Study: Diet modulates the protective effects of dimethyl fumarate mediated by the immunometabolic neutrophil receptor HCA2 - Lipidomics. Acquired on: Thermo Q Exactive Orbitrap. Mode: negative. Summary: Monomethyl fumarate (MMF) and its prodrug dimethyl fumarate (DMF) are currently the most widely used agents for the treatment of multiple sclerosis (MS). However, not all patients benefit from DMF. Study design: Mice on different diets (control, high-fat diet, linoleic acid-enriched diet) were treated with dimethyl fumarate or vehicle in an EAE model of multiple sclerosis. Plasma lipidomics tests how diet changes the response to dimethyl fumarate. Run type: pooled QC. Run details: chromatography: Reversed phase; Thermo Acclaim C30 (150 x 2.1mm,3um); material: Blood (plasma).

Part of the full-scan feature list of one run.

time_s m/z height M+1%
211 655.4213 3.5e6 48
211 653.4056 8.4e5 37
217 554.3462 3.8e6 29
217 466.3299 2.1e6 24
217 526.3512 1.7e6 30
217 494.3251 1.7e6 26
220 570.1722 9.2e5 40
222 660.1681 1.4e6 37
222 492.3460 9.9e5 28
222 552.3674 8.4e5 27
225 599.3205 8.8e6 30
232 704.3372 1.1e6 39
239 568.3614 2.5e8 31
239 508.3400 1.5e8 28
239 1091.7247 4.7e7 59
239 283.2637 1.2e7 21
239 1615.0853 1.1e7 92
239 1159.7121 5.9e6 55
239 2138.4423 4.2e6 122
239 1683.0742 4.0e6 91
239 636.3490 3.9e6 35
239 582.3772 2.4e6 35
239 2206.4286 2.2e6 146
239 2663.8020 1.8e6 -
239 1751.0599 1.6e6 99
239 612.3879 1.6e6 32
239 2731.7857 1.3e6 -
239 2274.4118 1.0e6 116
242 1117.7396 1.4e6 59
242 568.3146 1.3e6 -
242 568.3249 8.6e5 -
242 558.3320 8.1e5 26
242 303.2323 8.0e5 -
244 480.3091 1.3e7 26
244 538.3144 8.2e6 26
244 594.3769 3.9e6 36
244 534.3558 3.2e6 38
244 1003.6731 2.7e6 58
244 1227.6989 2.0e6 68
248 1295.6864 8.9e5 64
263 522.3586 1.1e6 28
290 596.3957 1.1e6 32
290 536.3740 9.1e5 30
302 465.3043 8.8e7 30
302 533.2918 4.5e6 32
302 953.5987 3.9e6 64
302 1021.5865 1.7e6 57
302 601.2796 1.6e6 32
302 931.6172 1.4e6 47
302 1089.5729 1.1e6 69
302 669.2675 1.0e6 35
302 1157.5609 8.0e5 72
304 550.2823 1.3e6 37
313 913.5856 9.8e5 69
314 915.6010 4.4e6 63
314 961.6068 1.3e6 60
314 951.5778 9.2e5 55
319 479.3209 1.9e6 32
343 605.4068 2.5e6 42
343 493.3361 1.6e6 35
343 762.5353 1.3e6 46
345 691.5041 2.5e6 50
345 631.4828 1.7e6 34
345 872.4947 1.2e6 52
347 736.5203 3.6e7 48
347 804.5075 4.0e6 51
347 694.4673 1.5e6 32
347 940.4830 1.4e6 36
352 1342.7495 9.4e5 79
352 409.3116 8.4e5 33
377 604.4631 1.2e6 37
392 574.4518 6.2e6 37
402 618.4783 1.2e6 37
415 719.5350 6.7e6 44
415 659.5135 3.4e6 40
415 787.5224 1.0e6 54
418 822.5298 1.6e6 50
418 855.5080 9.0e5 53
420 764.5505 8.5e6 52
420 832.5384 9.4e5 49
425 1370.7786 1.3e7 71
425 722.4979 4.7e6 44
425 1438.7664 1.8e6 71
425 662.4768 1.5e6 38
425 857.5184 1.0e6 43
427 848.5451 3.6e6 52
427 898.5608 3.5e6 59
427 618.4769 9.2e5 43
429 745.5506 1.3e7 47
429 685.5288 4.8e6 45
429 813.5380 1.7e6 -
429 881.5236 1.1e6 50
432 748.5137 2.8e6 41
437 798.5299 5.8e6 48
445 874.5610 1.2e7 56
445 588.4666 3.7e6 36
445 942.5484 1.4e6 58
445 652.4562 9.7e5 40
445 814.5409 9.0e5 52
448 824.5452 1.1e7 50
